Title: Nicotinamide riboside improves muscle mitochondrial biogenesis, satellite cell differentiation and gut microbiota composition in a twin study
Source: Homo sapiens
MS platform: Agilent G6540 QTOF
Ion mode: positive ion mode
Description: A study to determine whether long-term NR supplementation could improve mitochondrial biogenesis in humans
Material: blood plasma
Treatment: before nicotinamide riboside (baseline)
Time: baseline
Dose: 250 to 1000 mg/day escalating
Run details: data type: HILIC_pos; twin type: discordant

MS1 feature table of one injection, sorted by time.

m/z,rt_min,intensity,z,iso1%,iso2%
307.110,5.78,9.3e2,-,-,-
794.522,5.78,7.0e2,-,-,-
316.319,5.78,5.1e2,-,-,-
157.134,5.78,4.7e2,-,-,-
176.041,5.79,1.2e3,-,-,-
195.185,5.79,4.5e2,-,-,-
157.170,5.80,1.8e3,1,16,-
295.210,5.80,3.8e2,-,-,-
285.297,5.81,4.2e2,-,-,-
322.285,5.82,5.9e2,-,-,-
155.082,5.83,7.9e2,-,-,-
395.356,5.83,7.0e2,-,-,-
203.101,5.83,6.7e2,-,-,-
453.394,5.83,5.6e2,-,-,-
259.092,5.83,5.3e2,-,-,-
210.160,5.83,4.4e2,-,-,-
146.080,5.83,4.2e2,-,-,-
180.087,5.84,1.4e3,-,-,-
138.058,5.84,9.5e2,-,-,-
406.104,5.84,6.4e2,-,-,-
784.525,5.84,4.1e2,-,-,-
161.091,5.85,1.6e3,-,-,-
380.337,5.85,1.3e3,-,-,-
288.290,5.85,1.3e3,-,-,-
427.390,5.85,1.0e3,-,-,-
428.386,5.85,6.8e2,-,-,-
226.178,5.85,6.1e2,-,-,-
409.369,5.85,5.1e2,-,-,-
131.162,5.85,4.1e2,-,-,-
79.990,5.85,4.1e2,-,-,-
570.457,5.86,1.4e3,1,36,-
211.105,5.86,1.4e3,-,-,-
150.111,5.86,7.1e2,-,-,-
428.335,5.86,4.1e2,-,-,-
134.020,5.86,4.1e2,-,-,-
181.169,5.86,4.0e2,-,-,-
300.200,5.87,4.8e2,-,-,-
116.070,5.88,5.9e2,-,-,-
145.985,5.88,5.2e2,-,-,-
226.160,5.89,7.8e2,-,-,-
628.499,5.89,6.7e2,-,-,-
173.029,5.89,6.0e2,-,-,-
103.051,5.89,4.8e2,-,-,-
354.339,5.89,4.5e2,-,-,-
256.175,5.89,4.3e2,-,-,-
203.065,5.89,4.0e2,-,-,-
140.043,5.90,6.2e2,-,-,-
312.325,5.90,5.2e2,-,-,-
541.449,5.90,4.9e2,-,-,-
150.114,5.92,6.7e2,-,-,-
142.097,5.92,5.9e2,-,-,-
76.040,5.92,5.6e2,-,-,-
513.418,5.92,5.0e2,-,-,-
188.101,5.92,4.9e2,-,-,-
242.222,5.92,4.8e2,-,-,-
147.113,5.93,1.4e3,-,-,-
212.143,5.93,8.8e2,-,-,-
247.092,5.93,8.4e2,-,-,-
213.196,5.93,6.0e2,-,-,-
351.333,5.93,4.5e2,-,-,-
311.314,5.93,3.9e2,-,-,-
325.199,5.94,5.2e2,-,-,-
383.398,5.95,9.0e2,-,-,-
148.096,5.95,7.0e2,-,-,-
557.447,5.95,4.4e2,-,-,-
148.042,5.96,1.5e3,-,-,-
261.146,5.96,9.9e2,-,-,-
364.341,5.96,8.1e2,-,-,-
243.288,5.96,6.2e2,-,-,-
600.467,5.96,5.4e2,-,-,-
227.154,5.97,4.6e2,-,-,-
130.159,5.98,2.0e3,-,-,-
171.077,5.98,1.0e3,-,-,-
227.174,5.98,6.7e2,-,-,-
114.055,5.98,5.7e2,-,-,-
497.423,5.98,5.2e2,-,-,-
56.049,5.99,1.7e3,-,-,-
198.160,5.99,9.8e2,-,-,-
199.129,5.99,8.1e2,-,-,-
394.165,5.99,8.0e2,-,-,-
176.103,5.99,7.7e2,-,-,-
189.087,5.99,6.8e2,-,-,-
572.234,5.99,4.9e2,-,-,-
391.342,5.99,3.9e2,-,-,-
141.101,5.99,3.8e2,-,-,-
164.029,6.00,1.9e3,-,-,-
538.538,6.00,6.3e2,-,-,-
237.168,6.00,5.3e2,-,-,-
111.055,6.00,5.0e2,-,-,-
416.145,6.00,4.5e2,-,-,-
280.237,6.00,4.1e2,-,-,-
90.935,6.00,4.0e2,-,-,-
216.972,6.01,4.8e2,-,-,-
409.374,6.01,4.3e2,-,-,-
175.108,6.02,2.1e3,-,-,-
189.124,6.02,1.9e3,-,-,-
203.113,6.02,1.0e3,-,-,-
197.090,6.02,5.0e2,-,-,-
223.989,6.03,5.8e2,-,-,-
295.130,6.04,1.1e3,-,-,-
923.014,6.04,7.5e2,-,-,-
133.080,6.04,4.4e2,-,-,-
358.090,6.04,4.1e2,-,-,-
251.185,6.05,5.4e2,-,-,-
312.326,6.05,5.4e2,-,-,-
378.326,6.05,5.1e2,-,-,-
644.492,6.05,5.0e2,-,-,-
428.337,6.05,4.6e2,-,-,-
184.071,6.06,1.4e3,-,-,-
272.235,6.06,5.4e2,-,-,-
316.322,6.06,5.3e2,-,-,-
173.078,6.06,4.4e2,-,-,-
150.127,6.06,3.9e2,-,-,-
317.056,6.07,5.6e2,-,-,-
149.024,6.07,5.1e2,-,-,-
262.129,6.08,7.9e2,-,-,-
707.486,6.09,4.0e2,-,-,-
143.117,6.10,7.8e2,-,-,-
237.232,6.10,7.2e2,-,-,-
116.071,6.10,5.8e2,-,-,-
279.686,6.10,5.4e2,-,-,-
156.112,6.10,5.1e2,-,-,-
453.398,6.10,5.0e2,-,-,-
195.185,6.10,5.0e2,-,-,-
707.491,6.10,5.0e2,-,-,-
88.076,6.10,3.9e2,-,-,-
143.154,6.10,3.9e2,-,-,-
64.016,6.11,1.9e3,-,-,-
198.160,6.11,1.2e3,-,-,-
382.379,6.11,1.1e3,-,-,-
181.134,6.11,4.7e2,-,-,-
367.149,6.12,2.4e3,-,-,-
212.145,6.12,8.5e2,-,-,-
155.082,6.12,6.0e2,-,-,-
229.117,6.12,5.0e2,-,-,-
146.081,6.12,4.9e2,-,-,-
148.095,6.12,4.6e2,-,-,-
166.085,6.12,4.5e2,-,-,-
79.989,6.12,4.2e2,-,-,-
142.948,6.12,3.9e2,-,-,-
496.424,6.13,1.1e3,-,-,-
413.267,6.13,5.7e2,-,-,-
708.495,6.13,5.4e2,-,-,-
469.393,6.13,5.0e2,-,-,-
339.038,6.13,4.6e2,-,-,-
147.076,6.15,1.5e3,-,-,-
784.528,6.15,5.1e2,-,-,-
125.985,6.15,4.8e2,-,-,-
229.199,6.15,4.4e2,-,-,-
125.107,6.16,1.9e3,-,-,-
152.037,6.16,6.5e2,-,-,-
311.314,6.16,5.9e2,-,-,-
391.338,6.16,4.1e2,-,-,-
269.125,6.17,2.2e3,-,-,-
336.315,6.17,5.6e2,-,-,-
199.132,6.17,5.5e2,-,-,-
244.193,6.18,8.6e2,-,-,-
203.064,6.18,6.1e2,-,-,-
513.419,6.18,5.1e2,-,-,-
325.199,6.18,3.9e2,-,-,-
112.039,6.19,4.6e2,-,-,-
628.499,6.19,4.5e2,-,-,-
663.454,6.20,1.3e3,1,60,-
333.299,6.20,4.4e2,-,-,-
103.050,6.20,4.1e2,-,-,-
167.013,6.21,6.0e2,-,-,-
383.398,6.22,1.2e3,-,-,-
658.509,6.22,5.9e2,-,-,-
195.149,6.22,3.9e2,-,-,-
675.674,6.23,4.9e2,-,-,-
262.253,6.23,3.8e2,-,-,-
180.086,6.24,7.9e2,-,-,-
152.118,6.24,5.3e2,-,-,-
702.534,6.25,4.3e2,-,-,-
162.077,6.26,1.2e3,-,-,-
436.340,6.26,7.8e2,-,-,-
225.131,6.26,6.2e2,-,-,-
90.935,6.26,5.6e2,-,-,-
384.401,6.26,4.6e2,-,-,-
146.080,6.26,4.6e2,-,-,-
537.535,6.27,7.8e2,1,44,-
284.293,6.28,8.5e2,-,-,-
193.143,6.28,7.7e2,-,-,-
227.177,6.28,7.4e2,-,-,-
133.078,6.28,4.3e2,-,-,-
196.144,6.29,4.7e2,-,-,-
184.145,6.30,1.7e3,-,-,-
359.092,6.30,1.3e3,-,-,-
264.119,6.30,1.1e3,-,-,-
646.089,6.30,6.9e2,-,-,-
478.037,6.31,2.3e3,-,-,-
492.126,6.31,2.3e3,1,24,-
477.162,6.31,2.2e3,-,-,-
488.132,6.31,2.0e3,-,-,-
152.032,6.31,2.0e3,-,-,-
159.150,6.31,1.9e3,-,-,-
347.065,6.31,1.8e3,-,-,-
151.049,6.31,1.6e3,-,-,-
514.107,6.31,1.4e3,1,46,-
331.093,6.31,1.3e3,-,-,-
